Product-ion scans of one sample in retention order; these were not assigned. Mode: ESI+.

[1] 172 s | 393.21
[108.41, 8]
[125.01, 21]
[126.01, 24]
[127.02, 13]
[139.03, 8]
[140.03, 10]
[156.02, 15]
[165.02, 8]
[167.03, 13]
[169.05, 12]
[183.04, 17]
[186.46, 9]
[188.11, 8]
[200.00, 16]
[203.99, 8]
[209.01, 9]
[209.05, 8]
[210.02, 9]
[211.99, 9]
[214.05, 10]
[218.01, 8]
[225.05, 24]
[226.05, 9]
[227.01, 72]
[229.01, 8]
[234.01, 8]
[241.04, 11]
[258.03, 14]
[277.10, 9]
[278.06, 8]
[294.99, 8]
[356.05, 10]
[374.06, 9]
[378.03, 10]
[393.21, 100]
[393.29, 9]

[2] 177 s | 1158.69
[352.99, 3]
[388.20, 5]
[410.18, 5]
[505.53, 3]
[537.35, 3]
[576.44, 3]
[595.39, 3]
[596.40, 7]
[606.52, 3]
[613.41, 4]
[731.99, 3]
[747.48, 3]
[748.03, 3]
[759.69, 3]
[769.02, 2]
[769.51, 3]
[770.48, 3]
[771.40, 3]
[771.50, 100]
[772.42, 3]
[772.50, 65]
[773.50, 17]
[774.51, 4]
[939.75, 4]
[1078.11, 4]

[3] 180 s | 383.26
[99.11, 3]
[107.97, 3]
[113.06, 3]
[115.07, 4]
[116.10, 4]
[123.12, 3]
[124.59, 3]
[144.97, 4]
[149.33, 3]
[158.12, 4]
[158.16, 3]
[186.15, 3]
[223.02, 3]
[241.47, 3]
[281.06, 4]
[286.02, 3]
[289.11, 3]
[295.21, 11]
[300.22, 4]
[304.21, 100]
[304.71, 38]
[305.21, 8]
[305.72, 3]
[320.24, 3]
[321.91, 3]
[347.24, 3]
[357.15, 4]
[367.38, 4]
[373.27, 3]
[381.10, 3]
[381.30, 3]
[383.26, 50]

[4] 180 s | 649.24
[94.67, 3]
[142.04, 3]
[172.78, 3]
[187.00, 3]
[209.91, 3]
[220.12, 3]
[246.52, 3]
[260.94, 3]
[265.50, 3]
[267.91, 4]
[271.05, 3]
[288.01, 3]
[294.05, 3]
[320.08, 4]
[321.07, 3]
[324.02, 3]
[326.06, 4]
[329.07, 5]
[350.00, 3]
[353.56, 4]
[354.04, 3]
[355.79, 3]
[356.08, 100]
[357.09, 30]
[358.08, 68]
[359.08, 13]
[374.09, 3]
[376.11, 4]
[441.87, 3]
[470.95, 3]
[512.12, 3]
[519.42, 3]
[525.85, 4]
[534.86, 3]
[626.18, 3]
[649.23, 84]

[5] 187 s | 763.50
[53.56, 3]
[113.06, 4]
[114.07, 4]
[115.08, 4]
[158.12, 3]
[172.09, 4]
[174.15, 4]
[186.14, 4]
[267.10, 4]
[274.18, 4]
[282.21, 4]
[372.03, 4]
[398.31, 5]
[399.30, 4]
[416.30, 5]
[417.29, 7]
[434.31, 6]
[435.33, 6]
[471.30, 6]
[505.24, 5]
[527.69, 5]
[586.45, 4]
[587.39, 8]
[588.39, 5]
[605.40, 30]
[606.40, 9]
[607.41, 4]
[608.36, 3]
[628.04, 4]
[630.11, 4]
[665.73, 4]
[667.12, 4]
[693.83, 4]
[763.49, 100]
[763.60, 4]
[763.70, 4]

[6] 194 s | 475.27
[140.11, 2]
[154.03, 2]
[187.12, 2]
[191.50, 2]
[208.11, 2]
[211.97, 2]
[255.96, 2]
[272.09, 3]
[276.14, 4]
[292.17, 2]
[303.06, 2]
[304.95, 2]
[317.14, 2]
[319.88, 2]
[328.00, 3]
[341.17, 6]
[342.18, 3]
[357.17, 2]
[359.18, 20]
[360.19, 11]
[364.46, 3]
[371.03, 3]
[390.27, 2]
[409.15, 2]
[415.24, 3]
[416.02, 2]
[418.34, 2]
[440.15, 2]
[457.74, 2]
[458.71, 2]
[459.23, 2]
[473.21, 6]
[473.61, 2]
[475.06, 2]
[475.27, 100]
[475.39, 3]

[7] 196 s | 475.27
[141.07, 1]
[150.06, 1]
[167.06, 1]
[175.10, 1]
[237.18, 1]
[240.10, 1]
[271.16, 1]
[293.99, 1]
[297.18, 1]
[301.19, 1]
[309.15, 1]
[323.16, 1]
[327.83, 1]
[331.12, 1]
[341.17, 3]
[342.17, 2]
[358.68, 1]
[359.18, 13]
[360.19, 4]
[360.38, 1]
[360.41, 1]
[361.18, 1]
[374.40, 1]
[384.13, 1]
[385.96, 1]
[398.20, 1]
[398.77, 1]
[406.12, 1]
[410.19, 1]
[414.22, 1]
[414.71, 1]
[448.19, 1]
[459.50, 1]
[463.71, 1]
[473.25, 1]
[475.27, 100]

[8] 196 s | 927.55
[226.96, 3]
[294.89, 4]
[305.43, 3]
[359.18, 11]
[360.18, 6]
[362.22, 3]
[367.84, 3]
[371.15, 4]
[455.05, 2]
[474.12, 3]
[474.26, 3]
[475.27, 100]
[476.27, 48]
[477.28, 9]
[478.28, 2]
[483.19, 6]
[637.89, 3]
[678.99, 3]
[794.31, 3]
[835.43, 3]
[923.02, 7]
[924.01, 7]
[927.55, 10]

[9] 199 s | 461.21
[64.15, 5]
[134.10, 4]
[200.07, 4]
[228.10, 5]
[230.12, 4]
[230.15, 4]
[234.14, 3]
[235.15, 5]
[246.90, 6]
[256.13, 10]
[257.13, 4]
[302.14, 54]
[303.07, 2]
[303.14, 6]
[308.14, 4]
[313.84, 4]
[323.16, 3]
[330.09, 4]
[333.16, 5]
[334.08, 4]
[373.99, 3]
[395.20, 3]
[395.68, 5]
[459.23, 19]
[459.65, 3]
[461.21, 100]

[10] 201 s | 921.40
[175.98, 34]
[200.07, 32]
[321.93, 32]
[332.88, 30]
[421.19, 26]
[439.22, 32]
[459.23, 24]
[471.24, 28]
[473.25, 38]
[475.24, 29]
[475.29, 23]
[483.19, 100]
[484.18, 36]
[489.25, 62]
[490.26, 24]
[491.27, 18]
[492.25, 21]
[551.05, 23]
[565.96, 20]
[604.26, 31]
[677.98, 16]
[769.98, 17]
[788.06, 23]
[789.99, 68]
[790.24, 31]
[808.01, 28]
[829.00, 27]
[893.31, 26]
[901.38, 25]
[921.34, 27]
[921.77, 31]

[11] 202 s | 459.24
[58.03, 3]
[65.35, 3]
[162.95, 4]
[185.31, 3]
[193.01, 3]
[200.07, 6]
[204.02, 3]
[222.91, 3]
[234.15, 3]
[246.04, 5]
[256.13, 5]
[280.83, 3]
[288.91, 3]
[300.53, 4]
[302.14, 26]
[303.13, 3]
[305.01, 3]
[318.20, 3]
[335.52, 3]
[336.85, 3]
[340.17, 3]
[357.05, 3]
[357.17, 9]
[358.17, 8]
[359.19, 3]
[374.98, 3]
[382.33, 4]
[386.56, 4]
[403.16, 4]
[411.15, 3]
[413.01, 3]
[442.73, 3]
[452.56, 3]
[457.08, 4]
[457.22, 8]
[459.23, 100]

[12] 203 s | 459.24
[114.04, 10]
[142.03, 5]
[156.12, 7]
[159.06, 22]
[161.05, 8]
[183.97, 7]
[211.91, 6]
[211.97, 53]
[213.96, 31]
[225.16, 7]
[246.05, 6]
[247.05, 6]
[253.98, 51]
[254.99, 12]
[255.97, 18]
[256.13, 6]
[256.97, 5]
[257.98, 7]
[302.14, 28]
[303.14, 9]
[321.05, 6]
[339.17, 7]
[340.35, 5]
[357.17, 18]
[358.17, 9]
[412.92, 5]
[413.01, 39]
[414.02, 18]
[415.01, 27]
[415.09, 6]
[416.01, 6]
[446.02, 6]
[456.73, 7]
[457.23, 8]
[459.11, 6]
[459.24, 100]

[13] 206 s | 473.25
[124.37, 2]
[125.02, 2]
[134.11, 2]
[145.07, 2]
[174.02, 2]
[209.47, 2]
[217.73, 2]
[234.15, 2]
[246.07, 2]
[249.12, 2]
[268.11, 2]
[270.15, 2]
[273.51, 2]
[295.10, 2]
[299.16, 2]
[357.17, 17]
[358.16, 4]
[373.16, 3]
[378.72, 2]
[384.15, 2]
[391.14, 3]
[393.87, 2]
[404.65, 2]
[421.34, 2]
[433.09, 2]
[434.43, 2]
[435.18, 2]
[443.20, 2]
[444.71, 2]
[452.98, 2]
[462.95, 2]
[468.32, 2]
[470.23, 2]
[473.07, 2]
[473.25, 100]
[473.55, 3]

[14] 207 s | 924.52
[191.11, 5]
[217.48, 5]
[269.15, 3]
[294.52, 5]
[357.17, 3]
[400.00, 4]
[418.98, 4]
[433.94, 4]
[454.93, 5]
[456.23, 4]
[471.25, 5]
[473.25, 30]
[474.25, 13]
[474.31, 4]
[475.25, 5]
[475.32, 3]
[566.94, 4]
[596.00, 4]
[627.76, 5]
[637.72, 4]
[655.30, 4]
[677.97, 8]
[678.67, 4]
[726.95, 4]
[790.00, 9]
[791.00, 4]
[853.88, 5]
[876.45, 4]
[892.46, 3]
[920.45, 4]
[921.92, 2]
[922.01, 100]
[922.19, 3]
[923.01, 33]
[924.49, 3]

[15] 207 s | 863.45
[112.11, 3]
[149.56, 2]
[151.07, 5]
[161.10, 3]
[163.11, 3]
[179.11, 6]
[223.13, 3]
[277.20, 2]
[313.08, 4]
[323.06, 4]
[323.10, 3]
[324.07, 3]
[325.09, 3]
[326.08, 3]
[337.09, 3]
[340.11, 3]
[341.08, 3]
[367.12, 3]
[379.12, 4]
[380.12, 12]
[394.14, 2]
[395.16, 2]
[422.17, 51]
[423.18, 32]
[423.85, 3]
[424.18, 8]
[440.18, 3]
[459.23, 3]
[473.24, 5]
[558.69, 3]
[814.40, 3]
[831.42, 15]
[832.42, 11]
[833.42, 4]
[833.50, 2]
[863.45, 100]

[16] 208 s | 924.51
[151.09, 6]
[256.14, 4]
[265.91, 5]
[341.93, 4]
[357.17, 4]
[443.90, 4]
[453.96, 4]
[454.82, 5]
[473.25, 19]
[474.26, 8]
[475.25, 3]
[476.26, 4]
[565.96, 3]
[676.05, 4]
[677.99, 8]
[699.76, 5]
[724.10, 4]
[746.41, 4]
[789.99, 4]
[790.99, 8]
[792.05, 5]
[806.38, 2]
[817.84, 4]
[828.76, 4]
[838.43, 4]
[880.42, 4]
[883.81, 5]
[891.48, 4]
[921.91, 3]
[922.01, 100]
[923.01, 31]

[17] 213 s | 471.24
[151.08, 4]
[160.11, 4]
[170.11, 4]
[194.07, 3]
[211.97, 4]
[225.16, 4]
[268.12, 6]
[271.88, 3]
[281.16, 4]
[284.85, 4]
[287.69, 4]
[292.96, 4]
[318.61, 4]
[324.10, 4]
[325.19, 3]
[325.89, 4]
[337.12, 4]
[337.62, 5]
[341.87, 3]
[355.15, 3]
[357.16, 7]
[369.84, 4]
[400.99, 4]
[429.00, 3]
[446.22, 6]
[451.06, 4]
[453.19, 5]
[458.95, 4]
[464.13, 4]
[469.22, 2]
[471.05, 3]
[471.11, 4]
[471.24, 100]
[471.35, 4]

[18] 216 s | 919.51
[151.08, 14]
[153.11, 14]
[299.11, 17]
[323.11, 15]
[323.14, 15]
[339.17, 14]
[421.20, 14]
[423.20, 21]
[424.20, 14]
[489.24, 17]
[489.30, 14]
[512.01, 15]
[517.24, 14]
[522.48, 15]
[525.93, 14]
[548.23, 16]
[620.91, 18]
[656.31, 16]
[687.93, 17]
[713.36, 15]
[717.32, 16]
[732.35, 14]
[747.36, 15]
[773.24, 14]
[773.37, 15]
[789.99, 43]
[790.98, 14]
[791.19, 17]
[802.40, 14]
[816.43, 33]
[817.43, 23]
[887.48, 67]
[888.48, 24]
[889.49, 21]
[917.49, 27]
[919.50, 100]

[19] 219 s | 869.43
[555.75, 3]
[568.26, 4]
[596.26, 4]
[597.28, 7]
[612.24, 3]
[631.08, 3]
[651.27, 4]
[655.30, 4]
[655.35, 4]
[681.30, 4]
[692.29, 3]
[692.32, 3]
[696.30, 4]
[697.31, 5]
[698.44, 3]
[708.28, 5]
[709.31, 5]
[710.30, 3]
[713.44, 3]
[723.36, 7]
[724.33, 4]
[724.38, 7]
[750.07, 3]
[770.33, 4]
[777.38, 3]
[783.38, 3]
[785.45, 3]
[791.40, 3]
[809.41, 20]
[810.41, 9]
[811.41, 6]
[819.40, 5]
[837.39, 4]
[838.42, 4]
[864.85, 3]
[869.43, 100]

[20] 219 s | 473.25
[109.08, 10]
[135.08, 8]
[139.98, 10]
[149.06, 8]
[181.13, 9]
[241.04, 8]
[251.55, 8]
[283.07, 8]
[287.58, 8]
[313.11, 8]
[323.10, 10]
[338.13, 13]
[355.11, 8]
[363.63, 9]
[368.16, 10]
[369.41, 11]
[375.63, 10]
[378.66, 8]
[389.15, 8]
[404.66, 10]
[405.16, 12]
[405.67, 8]
[421.17, 9]
[427.18, 8]
[434.66, 15]
[435.18, 13]
[435.22, 100]
[435.72, 50]
[435.79, 9]
[436.22, 8]
[436.72, 12]
[438.98, 8]
[453.20, 8]
[454.19, 8]
[463.69, 8]
[471.23, 12]

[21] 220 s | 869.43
[331.07, 2]
[555.19, 2]
[567.26, 2]
[597.27, 3]
[613.23, 2]
[622.24, 4]
[639.28, 4]
[649.25, 2]
[654.31, 4]
[655.31, 3]
[687.33, 3]
[692.29, 4]
[692.34, 2]
[693.30, 2]
[696.29, 3]
[697.32, 8]
[698.32, 3]
[708.30, 4]
[709.30, 8]
[723.38, 12]
[724.37, 7]
[725.39, 3]
[756.32, 3]
[768.31, 3]
[777.39, 4]
[778.39, 3]
[779.39, 4]
[783.39, 6]
[809.41, 28]
[810.41, 21]
[811.41, 4]
[812.42, 4]
[838.41, 5]
[866.93, 3]
[869.19, 3]
[869.43, 100]

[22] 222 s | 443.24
[57.33, 6]
[75.92, 5]
[100.11, 5]
[142.08, 5]
[153.32, 3]
[160.12, 4]
[167.16, 4]
[211.98, 5]
[219.03, 5]
[240.20, 9]
[297.96, 4]
[308.12, 4]
[309.64, 4]
[323.17, 5]
[324.17, 4]
[331.54, 4]
[333.00, 4]
[339.16, 12]
[340.15, 4]
[341.17, 7]
[342.17, 4]
[348.10, 5]
[368.19, 4]
[376.93, 5]
[417.15, 4]
[441.23, 6]
[443.24, 100]

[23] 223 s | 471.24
[56.92, 9]
[67.65, 9]
[112.12, 8]
[158.96, 7]
[184.08, 7]
[205.13, 8]
[207.01, 7]
[212.08, 8]
[226.03, 7]
[267.07, 7]
[302.11, 7]
[308.61, 8]
[309.08, 8]
[315.10, 9]
[318.60, 9]
[323.10, 13]
[337.09, 7]
[337.12, 8]
[339.63, 7]
[343.61, 9]
[344.62, 8]
[355.15, 18]
[372.69, 9]
[400.17, 7]
[405.17, 8]
[407.04, 8]
[420.16, 8]
[426.66, 8]
[434.67, 8]
[435.16, 8]
[435.22, 49]
[435.72, 17]
[436.23, 7]
[436.27, 8]
[461.19, 8]
[471.23, 100]

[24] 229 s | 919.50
[95.09, 23]
[107.73, 26]
[108.07, 25]
[151.08, 25]
[206.44, 29]
[272.99, 21]
[324.17, 23]
[335.34, 24]
[351.26, 22]
[359.16, 24]
[436.75, 20]
[447.97, 22]
[453.95, 24]
[471.23, 100]
[472.24, 38]
[473.24, 16]
[475.23, 20]
[513.25, 22]
[532.19, 26]
[565.97, 21]
[670.31, 26]
[677.98, 25]
[755.40, 30]
[766.68, 24]
[769.99, 22]
[786.10, 26]
[789.98, 20]
[815.41, 35]
[817.46, 24]
[885.45, 35]
[888.47, 22]
[891.22, 23]
[915.49, 20]
[917.47, 46]
[919.49, 23]
[919.83, 20]

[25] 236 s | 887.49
[119.76, 7]
[339.16, 10]
[340.18, 6]
[341.19, 7]
[417.98, 5]
[428.04, 6]
[454.87, 5]
[455.24, 100]
[456.03, 5]
[456.24, 34]
[457.25, 9]
[458.26, 4]
[724.73, 6]
[791.84, 5]
[802.74, 5]
[804.75, 5]
[868.10, 5]
[887.49, 4]

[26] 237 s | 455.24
[54.94, 2]
[83.00, 1]
[113.12, 1]
[141.85, 1]
[160.04, 1]
[166.08, 1]
[219.56, 1]
[219.65, 2]
[224.10, 2]
[229.98, 1]
[244.90, 1]
[283.12, 1]
[290.57, 2]
[290.88, 1]
[313.08, 1]
[321.14, 2]
[322.17, 1]
[327.56, 2]
[334.12, 1]
[339.16, 32]
[340.16, 8]
[341.12, 1]
[342.16, 1]
[349.96, 1]
[372.83, 1]
[373.14, 2]
[376.05, 1]
[385.97, 1]
[396.82, 1]
[399.34, 2]
[409.97, 1]
[418.15, 1]
[427.67, 2]
[434.23, 1]
[441.22, 1]
[455.24, 100]

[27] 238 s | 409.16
[156.01, 7]
[256.00, 6]
[262.86, 7]
[273.08, 8]
[288.97, 9]
[304.89, 6]
[349.04, 6]
[351.89, 6]
[406.29, 5]
[408.78, 7]
[409.03, 4]
[409.16, 100]

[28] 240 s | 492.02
[53.32, 3]
[94.96, 3]
[133.08, 3]
[138.20, 3]
[143.06, 3]
[182.03, 100]
[183.03, 7]
[184.02, 3]
[200.03, 3]
[248.13, 3]
[262.06, 3]
[297.50, 3]
[313.00, 3]
[314.01, 3]
[316.00, 4]
[317.99, 5]
[319.99, 3]
[332.98, 96]
[333.99, 16]
[334.98, 62]
[335.98, 12]
[336.97, 18]
[350.99, 5]
[352.99, 4]
[353.99, 5]
[376.01, 3]
[390.05, 3]
[408.16, 3]
[435.73, 3]
[448.03, 7]
[450.03, 7]
[465.03, 4]
[466.01, 4]
[489.23, 3]
[492.01, 49]
[492.25, 3]

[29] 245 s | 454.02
[155.02, 30]
[161.23, 15]
[169.10, 17]
[193.10, 16]
[208.13, 18]
[220.94, 16]
[223.15, 19]
[229.00, 16]
[232.14, 17]
[247.16, 15]
[249.16, 17]
[265.15, 19]
[283.16, 17]
[300.41, 23]
[320.05, 58]
[321.22, 16]
[322.05, 59]
[323.06, 16]
[323.16, 100]
[324.17, 19]
[339.16, 17]
[341.17, 76]
[342.00, 16]
[342.09, 16]
[342.18, 27]
[344.04, 25]
[383.99, 17]
[393.30, 25]
[404.02, 16]
[404.99, 27]
[413.98, 18]
[436.22, 22]
[439.24, 18]
[452.03, 31]
[454.02, 38]
[454.34, 16]

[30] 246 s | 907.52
[341.18, 7]
[342.20, 6]
[357.18, 5]
[431.17, 6]
[441.23, 25]
[442.22, 5]
[443.23, 5]
[455.25, 5]
[457.25, 100]
[458.26, 8]
[458.31, 7]
[459.26, 5]
[460.30, 6]
[464.81, 5]
[473.25, 46]
[474.24, 10]
[475.24, 6]
[475.27, 5]
[516.77, 5]
[613.61, 5]
[758.80, 5]
[771.75, 6]
[784.21, 5]
[792.42, 6]
[808.40, 5]
[813.21, 6]
[826.72, 7]
[860.94, 5]
[907.50, 8]

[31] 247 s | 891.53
[61.99, 9]
[226.95, 9]
[245.08, 9]
[341.17, 11]
[457.26, 100]
[458.26, 53]
[459.27, 11]
[474.26, 9]
[636.71, 9]
[646.21, 9]
[656.75, 9]
[786.18, 9]
[793.67, 7]
[798.93, 9]
[799.80, 8]
[888.00, 7]
[891.52, 6]

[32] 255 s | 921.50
[211.92, 31]
[213.08, 30]
[247.12, 33]
[289.14, 59]
[289.17, 40]
[290.14, 37]
[299.92, 39]
[339.16, 29]
[357.15, 34]
[453.93, 22]
[456.24, 30]
[457.25, 27]
[458.25, 37]
[468.92, 31]
[471.24, 60]
[472.40, 32]
[473.25, 100]
[474.25, 26]
[489.24, 48]
[508.76, 29]
[677.99, 63]
[678.85, 31]
[693.34, 27]
[748.97, 29]
[789.99, 44]
[791.24, 34]
[796.61, 35]
[803.70, 29]
[806.42, 39]
[817.68, 23]
[820.39, 31]
[829.21, 31]
[875.52, 35]
[885.47, 37]
[921.50, 66]
[921.59, 51]

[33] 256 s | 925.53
[128.83, 6]
[150.10, 9]
[207.10, 6]
[226.98, 8]
[289.14, 21]
[321.93, 8]
[331.19, 6]
[357.16, 5]
[359.18, 5]
[456.22, 6]
[459.26, 7]
[471.25, 6]
[473.24, 14]
[474.25, 7]
[475.27, 7]
[510.81, 6]
[520.66, 9]
[565.94, 4]
[565.97, 8]
[567.95, 10]
[633.85, 7]
[677.98, 6]
[741.43, 6]
[747.41, 6]
[789.99, 13]
[807.71, 6]
[810.43, 7]
[811.44, 6]
[920.15, 5]
[920.96, 6]
[922.01, 100]
[922.17, 7]
[922.44, 6]
[923.01, 39]
[924.01, 5]
[925.53, 22]

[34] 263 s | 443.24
[134.95, 2]
[217.05, 3]
[234.15, 3]
[240.98, 3]
[287.17, 3]
[322.87, 2]
[330.24, 3]
[341.17, 7]
[385.79, 3]
[397.90, 3]
[405.37, 4]
[414.41, 3]
[415.95, 3]
[422.00, 3]
[423.14, 3]
[438.65, 4]
[443.11, 2]
[443.24, 100]
[443.30, 2]
[443.36, 2]

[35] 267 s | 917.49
[137.13, 41]
[150.83, 69]
[155.10, 54]
[223.96, 49]
[245.11, 42]
[316.80, 44]
[323.11, 52]
[423.21, 53]
[459.14, 41]
[544.78, 44]
[565.96, 45]
[677.98, 88]
[730.38, 54]
[738.39, 45]
[755.39, 42]
[758.44, 41]
[782.98, 42]
[790.00, 65]
[797.41, 48]
[803.68, 56]
[804.05, 41]
[815.42, 93]
[816.41, 47]
[829.76, 45]
[830.49, 51]
[847.44, 45]
[848.43, 71]
[849.43, 42]
[851.70, 46]
[862.58, 42]
[870.78, 44]
[876.41, 47]
[885.46, 100]
[885.58, 55]
[886.46, 38]
[887.49, 39]

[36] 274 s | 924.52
[185.22, 4]
[307.82, 4]
[323.06, 4]
[333.15, 4]
[339.15, 11]
[340.16, 8]
[341.17, 6]
[342.91, 4]
[347.80, 4]
[357.17, 7]
[373.99, 5]
[450.78, 4]
[455.24, 28]
[456.25, 18]
[457.25, 11]
[473.25, 67]
[474.21, 5]
[474.25, 25]
[475.26, 10]
[566.03, 4]
[618.73, 5]
[623.47, 4]
[672.89, 4]
[677.97, 8]
[698.22, 4]
[753.66, 4]
[780.66, 5]
[789.99, 5]
[804.31, 4]
[817.26, 4]
[833.92, 4]
[834.19, 4]
[913.05, 4]
[921.48, 4]
[922.01, 100]
[923.01, 24]

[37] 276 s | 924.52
[197.09, 5]
[217.09, 5]
[248.92, 5]
[339.16, 10]
[341.15, 5]
[358.16, 5]
[418.80, 6]
[427.24, 4]
[436.95, 4]
[455.23, 19]
[456.25, 5]
[457.27, 11]
[473.25, 54]
[474.25, 11]
[475.29, 5]
[505.24, 5]
[543.95, 5]
[565.96, 6]
[585.98, 5]
[658.98, 5]
[677.97, 3]
[678.69, 5]
[781.18, 5]
[789.98, 12]
[799.53, 5]
[800.19, 5]
[812.70, 5]
[847.25, 5]
[847.79, 5]
[875.23, 5]
[879.55, 6]
[922.01, 100]
[922.18, 5]
[922.59, 5]
[923.02, 35]

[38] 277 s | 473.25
[61.87, 6]
[142.03, 6]
[142.05, 6]
[143.08, 4]
[159.90, 5]
[160.04, 8]
[161.09, 4]
[162.06, 5]
[196.95, 4]
[204.13, 4]
[207.09, 7]
[213.97, 7]
[231.29, 6]
[235.10, 5]
[255.99, 5]
[259.13, 5]
[283.00, 8]
[299.15, 5]
[300.13, 5]
[339.16, 26]
[339.29, 5]
[340.17, 5]
[341.17, 6]
[357.17, 22]
[358.22, 5]
[359.19, 5]
[427.24, 6]
[444.03, 5]
[445.03, 5]
[455.16, 5]
[455.24, 100]
[456.25, 43]
[456.30, 6]
[457.25, 10]
[473.25, 62]
[473.32, 5]

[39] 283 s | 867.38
[260.60, 4]
[299.20, 3]
[314.03, 3]
[322.97, 3]
[373.90, 3]
[432.82, 4]
[437.20, 4]
[453.17, 100]
[454.17, 22]
[454.24, 2]
[455.16, 14]
[456.18, 4]
[458.18, 3]
[509.24, 3]
[568.79, 3]
[604.36, 3]
[606.26, 3]
[661.92, 3]
[664.84, 3]
[705.06, 3]
[725.72, 3]
[784.84, 3]
[802.95, 3]
[806.12, 3]
[810.43, 3]

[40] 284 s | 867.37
[133.98, 4]
[158.96, 4]
[265.11, 4]
[309.15, 6]
[437.19, 6]
[452.20, 4]
[453.10, 4]
[453.17, 100]
[454.17, 25]
[455.17, 13]
[456.16, 6]
[457.18, 5]
[804.56, 4]
[833.41, 4]

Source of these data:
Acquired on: maXis
Preparation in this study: Compounds in DMSO at 10 mM, pooled from plate wells, analysed by LC-MS/MS on a maXis qTOF.
Study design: A reference library of FDA-approved and NIH clinical collection drugs dissolved in DMSO was analysed by LC-MS/MS to build spectral library entries. Each run holds pooled compounds from plate wells, so there is no biological comparison.
Run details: material: pooled drug library compounds in DMSO; run type: standard; source collection: NIH clinical collection plate; extract: DMSO
Study: FDA(Selleckchemicals) NIHcollectionIandII
Repository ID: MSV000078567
